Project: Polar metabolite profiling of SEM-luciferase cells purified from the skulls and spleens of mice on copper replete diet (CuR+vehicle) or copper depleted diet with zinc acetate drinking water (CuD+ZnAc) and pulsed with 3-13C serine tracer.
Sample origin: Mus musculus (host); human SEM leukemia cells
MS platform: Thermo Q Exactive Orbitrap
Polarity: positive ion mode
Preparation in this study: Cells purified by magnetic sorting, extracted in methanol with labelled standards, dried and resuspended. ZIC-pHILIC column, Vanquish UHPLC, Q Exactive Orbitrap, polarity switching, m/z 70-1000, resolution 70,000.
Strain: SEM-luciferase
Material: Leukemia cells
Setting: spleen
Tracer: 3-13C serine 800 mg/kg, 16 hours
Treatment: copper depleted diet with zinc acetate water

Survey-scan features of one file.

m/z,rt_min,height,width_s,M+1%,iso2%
123.091,0.09,8.3e4,13,-,-
473.314,0.15,8.2e4,7,-,-
224.161,0.15,7.7e4,15,-,-
269.099,0.17,1.2e5,74,-,-
753.376,0.17,1.2e5,12,-,-
225.193,0.17,9.4e4,9,-,-
439.357,0.17,8.1e4,6,-,-
126.054,0.19,8.0e4,9,-,-
258.199,0.23,1.0e5,25,-,-
234.181,0.23,8.8e4,28,-,-
647.482,0.25,2.0e5,6,44,-
180.174,0.25,1.0e5,16,-,-
411.336,0.27,1.0e5,37,-,-
216.156,0.27,9.2e4,16,-,-
340.866,0.27,9.1e4,9,-,-
198.112,0.27,9.0e4,9,-,-
154.097,0.27,8.2e4,11,-,-
270.235,0.27,7.8e4,8,-,-
149.013,0.27,7.5e4,7,-,-
326.291,0.27,7.3e4,8,-,-
796.510,0.29,9.3e4,8,-,-
377.307,0.31,9.2e4,20,-,-
483.379,0.31,8.1e4,11,-,-
197.153,0.31,7.5e4,12,-,-
527.402,0.33,9.5e4,8,-,-
283.181,0.33,8.6e4,23,-,-
360.221,0.37,9.7e4,19,-,-
219.054,0.37,9.6e4,14,-,-
124.112,0.37,9.3e4,32,-,-
328.161,0.39,1.1e5,22,-,-
186.075,0.39,1.0e5,23,-,-
445.309,0.39,9.4e4,13,-,-
125.082,0.39,8.4e4,7,-,-
196.132,0.39,8.0e4,8,-,-
435.194,0.41,1.2e5,14,-,-
127.086,0.41,1.1e5,19,-,-
140.106,0.41,1.0e5,20,-,-
170.153,0.41,9.9e4,15,-,-
70.065,0.41,9.5e4,19,-,-
272.214,0.43,9.4e4,19,-,-
272.178,0.47,9.6e4,6,-,-
313.273,0.48,1.3e5,33,-,-
266.144,0.48,1.1e5,13,-,-
538.161,0.48,1.0e5,16,-,-
472.334,0.48,9.5e4,12,-,-
174.112,0.48,9.3e4,36,-,-
429.363,0.48,9.0e4,11,-,-
527.401,0.48,8.8e4,9,-,-
142.086,0.48,8.6e4,12,-,-
188.127,0.48,8.6e4,11,-,-
238.175,0.50,1.3e5,75,-,-
701.376,0.50,1.0e5,29,-,-
183.137,0.50,9.7e4,46,-,-
80.166,0.50,9.5e4,50,-,-
680.399,0.50,9.4e4,25,-,-
648.484,0.50,9.2e4,19,-,-
354.136,0.52,9.6e4,16,-,-
278.111,0.52,9.1e4,9,-,-
210.110,0.52,7.7e4,28,-,-
270.235,0.56,1.1e5,15,-,-
228.155,0.56,1.1e5,18,-,-
137.096,0.56,8.0e4,5,-,-
112.112,0.58,1.0e5,34,-,-
356.839,0.58,8.5e4,7,-,-
144.065,0.62,1.0e5,8,-,-
287.243,0.62,1.0e5,21,-,-
452.368,0.62,9.9e4,18,-,-
374.344,0.62,9.3e4,8,-,-
115.050,0.62,9.1e4,33,-,-
74.098,0.64,1.1e5,11,-,-
130.086,0.64,8.9e4,18,-,-
221.014,0.66,1.1e5,29,-,-
136.075,0.66,9.3e4,11,-,-
261.061,0.68,1.1e5,19,-,-
651.438,0.68,9.8e4,11,-,-
156.076,0.68,9.7e4,30,-,-
240.176,0.68,8.8e4,13,-,-
282.269,0.68,8.4e4,16,-,-
747.576,0.68,7.9e4,13,-,-
765.545,0.68,6.9e4,7,-,-
256.169,0.70,1.4e5,75,-,-
556.408,0.70,1.2e5,47,-,-
439.356,0.70,1.1e5,29,-,-
210.195,0.70,8.9e4,33,-,-
228.119,0.70,8.9e4,12,-,-
216.156,0.70,8.7e4,14,-,-
149.059,0.74,8.7e4,11,-,-
95.060,0.80,1.0e5,25,-,-
275.223,0.80,9.8e4,16,-,-
340.332,0.82,9.8e4,14,-,-
343.279,0.84,1.4e5,54,-,-
328.991,0.84,1.2e5,43,-,-
124.039,0.84,1.2e5,29,-,-
152.106,0.84,1.1e5,75,-,-
228.155,0.84,1.1e5,20,-,-
476.277,0.84,1.1e5,21,-,-
143.081,0.84,1.1e5,37,-,-
72.162,0.84,1.1e5,89,-,-
196.096,0.84,1.0e5,22,-,-
290.242,0.84,1.0e5,22,-,-
236.160,0.84,1.0e5,33,-,-
686.406,0.84,1.0e5,26,-,-
80.166,0.84,9.3e4,16,-,-
368.148,0.84,9.2e4,11,-,-
150.102,0.84,9.0e4,9,-,-
150.112,0.84,8.7e4,14,-,-
182.080,0.86,1.2e5,67,-,-
449.341,0.86,1.1e5,21,-,-
527.401,0.86,9.8e4,18,-,-
180.174,0.86,9.3e4,28,-,-
208.131,0.86,8.3e4,15,-,-
186.075,0.86,7.5e4,6,-,-
316.198,0.87,8.6e4,13,-,-
312.114,0.87,8.5e4,20,-,-
222.146,0.89,1.1e5,9,-,-
195.185,0.89,9.1e4,27,-,-
651.437,0.91,8.8e4,14,-,-
129.138,0.91,7.9e4,7,-,-
309.215,0.93,9.5e4,12,-,-
680.400,0.93,9.5e4,8,-,-
360.221,0.93,6.8e4,12,-,-
234.181,0.95,1.1e5,29,-,-
124.075,0.95,1.0e5,15,-,-
502.213,0.95,9.8e4,12,-,-
374.343,0.95,8.3e4,9,-,-
121.101,0.95,6.9e4,9,-,-
278.111,0.97,8.9e4,5,-,-
746.532,0.97,8.6e4,42,-,-
215.180,0.97,8.6e4,8,-,-
148.086,0.97,7.9e4,8,-,-
149.132,0.97,7.9e4,7,-,-
341.300,0.97,7.7e4,8,-,-
86.060,0.99,1.1e5,30,-,-
269.203,1.03,1.1e5,63,-,-
301.077,1.03,1.0e5,8,-,-
124.112,1.03,9.8e4,8,-,-
504.330,1.05,2.9e5,5,-,-
517.322,1.05,2.2e5,5,-,-
336.297,1.05,1.3e5,84,-,-
571.427,1.05,1.2e5,20,-,-
270.235,1.05,1.2e5,9,-,-
258.199,1.05,1.1e5,54,-,-
135.080,1.05,1.0e5,16,-,-
346.242,1.05,9.8e4,6,-,-
184.169,1.05,8.8e4,9,-,-
472.334,1.05,8.7e4,22,-,-
99.091,1.07,1.3e5,57,-,-
173.164,1.07,1.1e5,16,-,-
99.055,1.07,9.3e4,13,-,-
174.112,1.07,8.6e4,11,-,-
328.282,1.07,7.6e4,8,-,-
110.071,1.09,1.6e5,57,-,-
117.065,1.09,1.4e5,37,-,-
170.092,1.09,1.1e5,20,-,-
334.296,1.09,1.1e5,25,-,-
163.075,1.09,9.5e4,27,-,-
759.541,1.09,9.2e4,15,-,-
95.060,1.09,9.2e4,12,-,-
126.102,1.11,3.3e5,14,-,-
647.380,1.11,1.6e5,14,-,-
287.243,1.11,1.2e5,43,-,-
433.365,1.11,1.1e5,32,-,-
208.131,1.11,1.0e5,11,-,-
102.091,1.11,9.6e4,40,-,-
448.207,1.11,8.7e4,23,-,-
261.061,1.11,8.3e4,15,-,-
163.097,1.13,1.6e5,37,-,-
143.081,1.13,8.8e4,11,-,-
132.101,1.13,8.7e4,7,-,-
266.144,1.15,1.3e5,56,-,-
290.231,1.19,1.2e5,63,-,-
420.296,1.19,1.2e5,29,-,-
200.127,1.19,1.2e5,43,-,-
340.866,1.19,1.0e5,58,-,-
196.132,1.19,8.7e4,14,-,-
129.065,1.19,8.4e4,9,-,-
346.242,1.19,8.1e4,6,-,-
228.155,1.21,1.3e5,29,-,-
278.111,1.21,1.2e5,32,-,-
118.122,1.21,1.0e5,15,-,-
240.155,1.21,8.7e4,9,-,-
372.146,1.21,8.5e4,12,-,-
121.101,1.21,8.4e4,7,-,-
448.264,1.21,7.5e4,8,-,-
326.364,1.23,2.5e5,50,-,-
89.071,1.23,9.4e4,12,-,-
256.148,1.23,7.9e4,13,-,-
193.143,1.24,7.7e4,13,-,-
146.925,1.28,2.2e5,81,-,-
442.338,1.28,2.0e5,43,-,-
147.091,1.28,1.3e5,83,-,-
364.325,1.28,1.2e5,47,-,-
196.096,1.28,1.2e5,14,-,-
216.156,1.28,1.2e5,28,-,-
680.402,1.28,9.2e4,15,-,-
284.285,1.28,7.5e4,7,-,-
548.194,1.30,1.2e5,74,-,-
128.106,1.30,1.1e5,89,-,-
72.162,1.30,1.1e5,34,-,-
527.401,1.30,1.0e5,15,-,-
476.277,1.30,9.2e4,7,-,-
421.313,1.32,1.2e5,75,-,-
124.039,1.32,1.0e5,34,-,-
370.149,1.32,9.2e4,21,-,-
115.050,1.32,8.1e4,16,-,-
144.157,1.32,7.6e4,8,-,-
647.482,1.34,2.0e5,21,-,-
302.221,1.34,1.2e5,11,-,-
437.320,1.34,1.1e5,19,-,-
173.136,1.34,1.1e5,40,-,-
280.181,1.34,9.8e4,23,-,-
446.360,1.34,9.7e4,19,-,-
284.197,1.34,9.0e4,16,-,-
571.427,1.34,8.7e4,6,-,-
250.172,1.36,4.3e5,82,-,-
298.335,1.36,2.5e5,43,-,-
222.109,1.36,1.2e5,29,-,-
214.142,1.36,1.1e5,61,-,-
449.341,1.36,9.3e4,28,-,-
386.143,1.36,9.2e4,14,-,-
368.149,1.36,8.4e4,21,-,-
275.223,1.36,7.1e4,8,-,-
387.117,1.38,1.5e5,63,-,-
678.446,1.38,1.0e5,20,-,-
144.065,1.38,1.0e5,53,-,-
219.054,1.38,9.7e4,48,-,-
147.080,1.38,8.9e4,22,-,-
433.306,1.38,8.1e4,12,-,-
89.079,1.40,6.8e4,8,-,-
125.082,1.42,2.5e5,53,-,-
140.106,1.42,8.5e4,13,-,-
312.114,1.42,8.2e4,12,-,-
184.919,1.44,1.8e5,57,-,-
267.188,1.44,1.3e5,94,-,-
162.091,1.44,1.1e5,57,-,-
335.281,1.44,9.4e4,13,-,-
314.184,1.44,7.9e4,9,-,-
234.913,1.46,4.0e5,94,-,-
247.160,1.46,1.6e5,63,-,-
138.066,1.46,1.5e5,76,-,-
179.092,1.46,1.4e5,28,-,-
149.081,1.46,1.4e5,34,-,-
127.086,1.46,1.3e5,61,-,-
89.071,1.46,1.2e5,18,-,-
164.143,1.46,1.0e5,16,-,-
175.097,1.46,9.6e4,7,-,-
411.336,1.46,8.1e4,11,-,-
357.130,1.48,3.1e5,61,-,-
250.886,1.48,2.7e5,83,-,-
385.159,1.48,2.0e5,58,-,-
152.081,1.48,1.5e5,44,-,-
148.086,1.48,1.3e5,8,-,-
230.243,1.48,1.0e5,8,-,-
173.164,1.48,9.4e4,16,-,-
299.150,1.48,8.8e4,27,-,-
160.901,1.50,5.2e5,82,-,-
181.158,1.50,1.1e5,54,-,-
196.096,1.50,9.6e4,12,-,-
163.111,1.50,6.9e4,9,-,-
373.102,1.52,1.5e5,43,-,-
376.299,1.52,9.5e4,33,-,-
374.344,1.52,8.8e4,12,-,-
129.065,1.52,8.0e4,8,-,-
371.143,1.54,3.9e5,42,-,-
234.181,1.54,1.1e5,18,-,-
411.133,1.54,9.9e4,7,-,-
102.091,1.54,9.8e4,11,-,-
78.955,1.56,4.0e5,85,-,-
254.115,1.56,8.4e4,12,-,-
647.368,1.58,2.2e5,44,51,-
647.380,1.58,1.7e5,22,-,-
439.356,1.58,1.3e5,27,-,-
240.176,1.58,1.1e5,40,-,-
222.146,1.58,1.1e5,37,-,-
243.201,1.58,1.0e5,6,-,-
196.132,1.58,9.1e4,16,-,-
452.369,1.60,8.7e4,12,-,-
377.307,1.61,1.2e5,60,-,-
502.213,1.61,1.1e5,30,-,-
87.091,1.63,5.5e5,7,-,-
332.317,1.63,4.7e5,59,27,-
126.102,1.63,3.3e5,15,-,-
675.643,1.63,3.2e5,22,-,-
103.086,1.63,2.9e5,14,-,-
340.332,1.63,2.2e5,16,-,-
270.308,1.63,1.7e5,24,-,-
429.363,1.63,1.7e5,44,-,-
458.281,1.63,1.7e5,57,-,-
658.475,1.63,1.6e5,69,-,-
445.309,1.63,1.2e5,61,-,-
522.218,1.63,1.2e5,71,-,-
577.485,1.65,4.2e5,12,44,-
834.497,1.65,4.2e5,17,65,-
840.544,1.65,3.4e5,15,-,-
762.497,1.65,3.3e5,12,-,-
603.500,1.65,3.2e5,15,-,-
786.496,1.65,2.7e5,9,-,-
771.482,1.65,2.0e5,8,-,-
266.165,1.65,1.8e5,85,-,-
784.482,1.67,5.9e5,13,55,-
880.561,1.67,5.9e5,14,47,-
887.536,1.67,5.3e5,15,65,-
625.485,1.67,2.9e5,13,-,-
591.369,1.69,1.9e5,7,-,-
601.485,1.69,1.6e5,6,-,-
776.525,1.71,4.7e5,28,57,-
943.396,1.71,3.0e5,8,-,-
774.510,1.73,5.6e5,29,45,-
719.312,1.73,4.7e5,11,-,-
930.398,1.73,4.4e5,10,62,-
654.297,1.73,3.9e5,14,-,-
443.279,1.73,3.4e5,23,-,-
885.339,1.73,2.9e5,8,-,-
520.321,1.73,2.7e5,9,-,-
721.327,1.73,2.7e5,7,-,-
728.525,1.75,6.0e5,22,-,-
792.559,1.75,5.6e5,20,51,-
702.507,1.75,5.6e5,28,34,-
774.567,1.75,4.5e5,18,-,-
682.330,1.75,4.4e5,8,-,-
684.169,1.75,4.1e5,24,-,-
87.399,1.75,3.8e5,22,-,-
616.142,1.75,3.8e5,16,-,-
691.281,1.75,3.8e5,7,-,-
541.083,1.75,3.6e5,15,-,-
695.325,1.75,3.5e5,9,-,-
878.545,1.75,3.3e5,13,-,-
732.307,1.75,3.0e5,8,-,-
856.553,1.75,3.0e5,13,-,-
778.542,1.75,2.9e5,23,-,-
617.148,1.75,2.7e5,15,-,-
676.269,1.75,2.7e5,9,-,-
820.590,1.75,2.6e5,11,-,-
87.398,1.75,2.5e5,10,-,-
629.509,1.75,2.5e5,8,-,-
907.576,1.75,2.4e5,9,-,-
672.237,1.75,2.2e5,6,-,-
87.174,1.75,2.1e5,7,-,-
790.503,1.77,5.7e5,32,59,-
700.494,1.77,5.6e5,10,-,-
854.541,1.77,5.4e5,16,47,-
84.285,1.77,5.3e5,21,-,-
804.520,1.77,4.9e5,31,-,-
84.507,1.77,4.8e5,24,-,-
838.600,1.77,4.7e5,15,56,-
483.034,1.77,4.7e5,20,-,-
184.072,1.77,4.3e5,23,-,-
866.011,1.77,4.2e5,16,-,-
406.978,1.77,4.2e5,25,-,-
84.283,1.77,4.1e5,20,-,-
466.146,1.77,3.6e5,13,-,-
87.175,1.77,3.6e5,18,-,-
86.950,1.77,3.3e5,20,-,-
742.541,1.77,3.3e5,7,-,-
84.620,1.77,3.2e5,18,-,-
358.278,1.77,3.0e5,32,-,-
818.607,1.77,2.7e5,6,-,-
461.332,1.77,2.7e5,39,-,-
84.396,1.77,2.6e5,7,-,-
84.619,1.77,2.4e5,11,-,-
84.395,1.77,2.1e5,6,-,-
735.307,1.77,2.0e5,6,-,-
754.505,1.79,5.8e5,20,53,-
299.150,1.79,5.7e5,20,-,-
470.939,1.79,4.9e5,28,-,-
772.552,1.79,4.3e5,21,-,-
86.951,1.79,4.2e5,22,-,-
429.264,1.79,3.7e5,21,-,-
796.551,1.79,3.4e5,17,-,-
685.170,1.79,3.3e5,9,65,-
894.950,1.79,3.2e5,18,-,-
533.316,1.79,2.8e5,10,-,-
424.988,1.79,2.7e5,14,-,-
610.150,1.79,2.4e5,7,-,-
237.107,1.81,4.4e5,9,-,-
295.179,1.81,4.3e5,22,-,-
255.117,1.81,3.8e5,13,-,-
908.924,1.81,3.7e5,23,-,-
616.429,1.81,3.7e5,18,-,-
512.382,1.81,3.3e5,29,-,-
485.922,1.81,3.2e5,28,-,-
858.570,1.81,3.1e5,11,-,-
704.486,1.81,3.1e5,8,-,-
546.366,1.81,2.7e5,11,-,-
729.528,1.81,2.5e5,18,-,-
771.538,1.81,2.5e5,14,-,-
730.540,1.81,2.1e5,17,-,-
572.402,1.83,5.1e5,20,-,-
333.153,1.83,4.7e5,24,-,-
424.341,1.83,4.7e5,31,-,-
209.115,1.83,4.3e5,22,-,-
293.165,1.83,3.8e5,23,-,-
478.354,1.83,3.7e5,13,-,-
738.473,1.83,3.1e5,17,-,-
221.114,1.83,3.1e5,23,-,-
646.366,1.83,2.9e5,10,-,-
463.338,1.84,5.6e5,21,-,-
335.265,1.84,4.1e5,25,-,-
538.485,1.84,4.0e5,23,-,-
357.198,1.84,2.6e5,9,-,-
